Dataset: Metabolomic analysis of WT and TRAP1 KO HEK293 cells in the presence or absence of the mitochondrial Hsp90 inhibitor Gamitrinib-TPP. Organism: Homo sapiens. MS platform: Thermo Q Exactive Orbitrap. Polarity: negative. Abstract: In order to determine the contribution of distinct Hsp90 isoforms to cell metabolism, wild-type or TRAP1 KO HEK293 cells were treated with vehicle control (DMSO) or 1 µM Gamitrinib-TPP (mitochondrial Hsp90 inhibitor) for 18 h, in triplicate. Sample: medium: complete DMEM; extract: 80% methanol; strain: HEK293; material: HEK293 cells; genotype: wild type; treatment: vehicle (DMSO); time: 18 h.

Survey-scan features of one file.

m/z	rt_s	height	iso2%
114.020	459	6.0e5	-
131.091	460	2.9e6	-
89.025	461	3.5e6	-
181.051	462	4.7e5	-
326.125	471	7.4e5	-
156.991	471	5.7e5	-
141.017	474	1.1e7	-
172.958	474	1.1e6	-
148.044	475	2.6e6	-
127.002	475	6.8e5	-
203.083	479	3.2e6	-
127.015	479	8.2e5	-
160.062	480	1.1e6	-
89.024	482	4.7e7	-
230.047	482	8.6e5	5
112.986	482	7.4e5	-
148.044	483	7.3e6	5
243.062	484	9.1e5	-
292.141	484	8.5e5	-
288.986	487	7.9e5	-
115.040	488	6.5e5	-
187.042	489	8.8e6	1
171.028	489	2.0e6	-
201.038	489	1.4e6	-
89.024	490	1.1e8	1
186.046	490	2.3e6	25
127.015	490	8.2e5	-
114.020	490	5.7e5	-
146.966	490	5.3e5	-
90.028	492	3.8e6	-
89.022	493	7.7e5	-
92.975	494	5.2e5	-
89.028	496	5.0e5	-
101.024	500	6.9e5	-
143.991	502	5.3e5	-
146.966	504	2.0e6	-
151.026	505	9.6e5	-
115.040	508	6.8e5	-
127.015	511	7.8e5	-
198.075	511	6.4e5	-
151.026	513	1.1e6	-
116.072	516	1.9e7	-
213.013	518	7.8e5	-
151.061	518	7.6e5	-
101.024	518	6.8e5	-
112.999	519	1.4e6	-
143.108	519	7.1e5	-
128.030	519	6.3e5	-
114.056	520	8.9e6	-
128.035	522	1.0e8	1
279.060	522	3.5e6	2
257.078	522	1.6e6	-
430.084	522	5.6e5	-
89.024	527	9.3e6	-
210.038	527	1.8e6	-
112.986	527	7.6e5	-
302.001	529	5.6e5	-
308.099	535	6.7e5	42
228.049	545	5.0e5	-
215.033	547	2.5e6	33
116.035	547	9.2e5	-
92.975	547	5.5e5	-
146.046	548	2.2e7	1
326.109	548	1.5e6	3
147.049	548	1.3e6	-
179.056	549	1.6e6	-
262.070	552	9.2e5	-
180.067	553	1.0e7	-
141.017	554	1.8e7	1
130.087	554	4.1e6	-
201.026	554	3.3e6	-
217.003	554	2.0e6	-
146.966	554	1.4e6	-
114.056	554	1.4e6	-
127.001	554	1.2e6	-
129.039	554	9.7e5	-
242.052	554	9.1e5	-
164.072	554	9.1e5	-
112.986	554	8.2e5	-
308.099	554	5.7e5	-
210.038	554	5.0e5	-
203.023	554	4.7e5	-
232.925	554	4.5e5	-
157.037	559	1.4e6	2
89.025	566	5.4e6	-
181.072	571	6.1e6	1
217.048	572	1.3e6	33
238.093	574	1.0e6	-
172.958	575	2.8e6	-
232.979	575	5.8e5	-
208.935	578	6.2e5	-
75.009	583	6.3e5	-
89.025	587	9.2e6	-
127.015	588	8.9e5	-
115.040	589	7.8e5	-
242.052	591	2.6e6	-
141.017	592	1.2e7	-
71.014	592	1.5e6	-
164.039	592	6.0e5	5
105.019	592	5.8e5	-
305.023	592	5.2e5	-
344.102	592	4.8e5	-
223.020	593	9.8e5	-
149.046	595	1.1e6	-
156.991	596	6.7e5	-
114.020	596	6.3e5	-
89.025	597	1.1e7	-
143.108	598	6.4e5	-
359.120	601	7.6e5	-
212.024	601	4.9e5	-
71.014	602	1.7e6	-
310.115	604	1.6e6	2
89.024	606	1.2e7	-
88.040	606	4.1e6	-
101.024	606	3.1e6	-
212.065	606	2.1e6	-
130.051	606	1.6e6	-
166.994	606	1.2e6	-
179.056	607	2.5e7	1
119.035	607	8.0e6	-
239.077	607	4.7e6	-
161.046	607	3.8e6	-
283.030	607	6.1e5	-
310.126	608	4.9e6	2
283.114	608	2.3e6	-
342.120	608	4.9e5	-
113.025	609	4.2e6	-
71.014	609	1.7e6	-
85.030	609	5.1e5	-
89.024	610	1.2e7	-
130.062	610	7.8e6	-
143.035	610	2.8e6	-
547.169	610	4.6e5	-
135.030	611	9.6e6	-
367.105	611	8.5e6	3
131.035	611	1.4e6	-
143.108	611	6.5e5	-
315.094	611	4.5e5	-
366.109	613	2.2e6	-
225.062	613	5.4e5	-
287.052	613	4.5e5	-
161.046	614	3.5e6	-
87.009	614	1.7e6	-
127.015	614	8.9e5	-
88.040	615	6.5e6	-
271.103	615	1.6e6	-
298.114	616	4.1e7	2
112.999	616	1.4e6	-
118.051	617	6.5e7	1
72.009	617	9.6e5	-
127.051	617	7.6e5	-
306.100	617	4.8e5	-
74.025	619	1.4e6	-
88.004	619	1.1e6	-
154.062	620	1.8e7	1
141.017	620	7.5e6	-
334.126	620	2.5e6	2
131.035	620	1.2e6	-
259.091	620	1.0e6	-
116.072	620	5.0e5	-
88.040	621	6.1e6	-
200.054	621	2.1e6	-
245.043	622	4.2e6	2
288.076	625	1.4e6	5
292.016	625	1.0e6	-
172.958	626	1.9e6	-
167.021	626	1.8e6	-
304.071	626	1.1e6	5
155.002	627	4.8e6	4
206.011	627	4.7e5	-
297.973	628	8.7e5	-
130.957	632	1.5e6	-
405.119	632	1.4e6	-
110.976	632	4.5e5	-
249.022	634	3.3e6	9
98.967	634	2.2e6	-
165.040	634	9.0e5	-
215.033	635	5.7e7	32
208.935	635	2.0e7	-
127.051	635	3.6e6	-
108.013	635	2.6e6	5
181.966	635	2.5e6	-
286.912	635	2.3e6	-
130.062	635	1.9e6	-
288.909	635	8.9e5	-
166.039	635	7.5e5	-
94.991	635	7.3e5	-
125.006	635	6.5e5	-
232.925	635	6.4e5	-
319.006	635	6.4e5	-
132.946	635	5.0e5	-
124.002	635	4.7e5	-
130.051	637	1.1e6	-
130.889	637	8.4e5	44
128.892	637	7.4e5	-
124.007	638	8.1e7	6
250.093	638	6.1e6	1
377.086	638	2.4e6	-
125.011	638	2.3e6	-
286.070	638	1.9e6	27
94.925	638	1.5e6	-
125.007	638	8.7e5	-
258.921	638	6.5e5	-
236.114	638	6.5e5	-
142.973	638	6.0e5	-
276.932	638	5.7e5	-
140.976	638	5.6e5	-
280.104	639	5.2e7	2
160.062	639	5.9e6	-
330.919	639	3.2e6	38
94.991	639	1.1e6	-
384.078	639	7.2e5	-
236.078	639	6.2e5	-
70.946	639	4.5e5	-
146.067	640	6.1e5	-
96.988	640	5.2e5	-
195.976	640	5.0e5	-
316.080	641	1.9e6	32
109.041	641	8.6e5	-
127.015	641	8.6e5	-
379.083	641	7.4e5	-
329.923	641	7.0e5	-
154.062	642	3.8e6	-
271.004	642	3.0e6	9
378.098	642	2.0e6	-
88.004	642	1.5e6	-
198.954	642	1.4e6	-
112.986	642	1.2e6	-
234.931	642	6.5e5	-
270.077	642	6.2e5	-
275.054	642	6.0e5	-
75.009	642	5.5e5	-
145.062	644	4.7e8	1
181.039	644	1.6e7	35
127.051	644	1.4e7	-
146.059	644	3.6e6	-
312.908	644	2.2e6	-
125.036	644	1.1e6	-
183.963	644	8.7e5	-
174.964	644	7.2e5	-
173.082	644	6.1e5	-
174.947	644	5.1e5	-
251.945	644	4.7e5	-
112.999	645	1.7e6	-
252.942	645	1.7e6	-
109.041	645	9.4e5	-
292.059	645	8.2e5	-
254.939	645	7.6e5	-
176.056	645	7.2e5	-
311.912	645	6.0e5	-
98.025	645	5.5e5	-
118.051	646	4.0e6	-
145.056	646	3.6e6	-
145.068	646	3.1e6	-
308.099	646	1.9e6	-
145.108	646	1.1e6	-
209.934	647	2.1e6	-
314.905	647	1.1e6	-
145.015	647	1.1e6	-
145.106	647	7.3e5	-
78.919	647	6.1e5	-
80.917	647	5.2e5	-
146.046	648	5.8e5	-
291.131	648	5.8e5	-
145.110	648	5.2e5	-
328.081	648	4.6e5	-
203.021	649	2.1e6	34
292.104	649	6.7e5	-
210.932	651	8.3e6	-
212.928	651	6.0e5	-
87.009	652	1.5e6	-
316.115	652	1.1e6	-
211.931	652	7.4e5	-
260.979	652	7.1e5	67
96.970	653	8.4e6	34
92.928	653	2.5e6	-
168.043	653	2.2e6	-
94.925	653	1.7e6	-
195.051	654	4.5e6	2
88.004	654	1.6e6	-
92.025	654	6.7e5	-
131.046	655	1.3e7	1
214.049	655	1.5e6	32
113.036	655	1.0e6	-
282.065	655	1.0e6	5
318.042	655	7.1e5	45
130.957	658	2.8e6	-
132.954	658	1.1e6	-
141.017	660	4.8e6	-
89.024	660	4.8e6	-
75.009	660	6.7e5	-
215.033	661	2.9e7	34
146.046	661	2.5e6	-
133.014	661	1.1e6	-
116.973	661	5.6e5	-
179.056	661	5.4e5	-
134.895	661	5.3e5	-
232.925	661	4.8e5	-
698.088	663	6.8e5	32
307.115	664	4.0e7	2
343.091	664	5.6e6	33
74.025	664	2.6e6	-
540.054	664	4.5e5	-
187.073	665	2.6e6	-
662.108	665	1.2e6	5
615.242	665	8.1e5	6
365.073	665	7.7e5	33
305.045	666	2.2e6	-
318.077	666	1.6e6	5
89.024	669	4.9e6	-
129.056	669	5.8e5	-
104.035	671	4.1e6	-
270.066	671	1.7e6	4
272.055	672	1.8e6	34
278.001	674	6.6e5	-
161.994	674	4.5e5	-
97.041	675	6.4e5	-
236.078	676	1.1e7	-
116.035	676	2.2e6	1
174.088	676	6.7e5	-
266.088	680	4.6e6	2
328.115	680	6.5e5	-
141.017	681	5.1e6	-
89.024	682	4.9e6	-
328.059	682	9.6e5	-
293.099	683	7.6e5	-
155.002	685	4.6e6	-
97.041	685	6.6e5	-
87.020	685	4.9e5	-
306.095	685	4.8e5	-
321.088	685	4.7e5	-
272.089	686	4.5e5	-
306.077	687	7.3e7	4
220.033	687	5.7e5	-
242.080	688	3.0e7	1
168.043	688	1.4e7	-
218.036	688	1.7e6	-
228.064	688	1.2e6	-
489.143	688	1.1e6	4
143.108	688	6.1e5	-
425.146	688	4.8e5	-
112.986	689	9.0e5	-
102.056	689	5.0e5	-
166.994	691	1.2e6	-
154.028	691	8.2e5	-
87.009	694	1.3e6	-
127.015	694	1.0e6	-
146.040	695	1.8e6	-
115.040	695	7.8e5	-
329.112	696	2.5e6	-
146.051	696	1.3e6	6
146.054	696	8.4e5	-
146.000	696	7.5e5	-
146.037	696	5.9e5	-
147.043	698	1.2e6	-
146.046	699	3.4e8	1
128.035	699	1.9e7	-
102.056	699	1.5e6	-
168.028	699	1.2e6	-
152.002	699	1.1e6	3
469.126	699	8.2e5	-
286.060	700	4.1e7	4
308.099	700	2.7e6	3
166.018	700	2.6e6	4
315.081	700	2.4e6	-
228.049	701	9.4e5	-
146.094	701	6.5e5	-
455.096	702	5.5e5	-
87.009	705	1.4e6	-
320.011	705	5.4e5	-
87.020	705	5.2e5	-
101.024	706	9.1e5	-
115.040	706	7.1e5	-
129.056	706	5.7e5	-
160.062	707	7.0e5	-
301.065	708	6.7e5	-
89.024	709	4.6e6	-
218.067	709	1.2e6	-
161.046	711	5.3e5	-
275.089	711	4.5e5	-
302.100	712	1.1e6	-
97.041	712	6.4e5	-
88.040	713	1.2e6	-
114.020	713	9.8e5	-
115.004	713	8.8e5	-
287.050	713	7.5e5	-
132.030	714	8.8e7	1
155.002	714	4.6e6	-
231.062	715	5.1e6	1
112.986	715	9.3e5	-
101.024	715	9.0e5	-
110.985	715	7.6e5	-
98.025	719	4.9e5	-
188.057	720	2.3e7	1
261.073	720	3.9e6	1
161.046	720	2.3e6	-
112.999	720	1.6e6	-
145.051	720	7.9e5	-
291.049	720	4.5e5	-
273.038	722	1.9e6	-
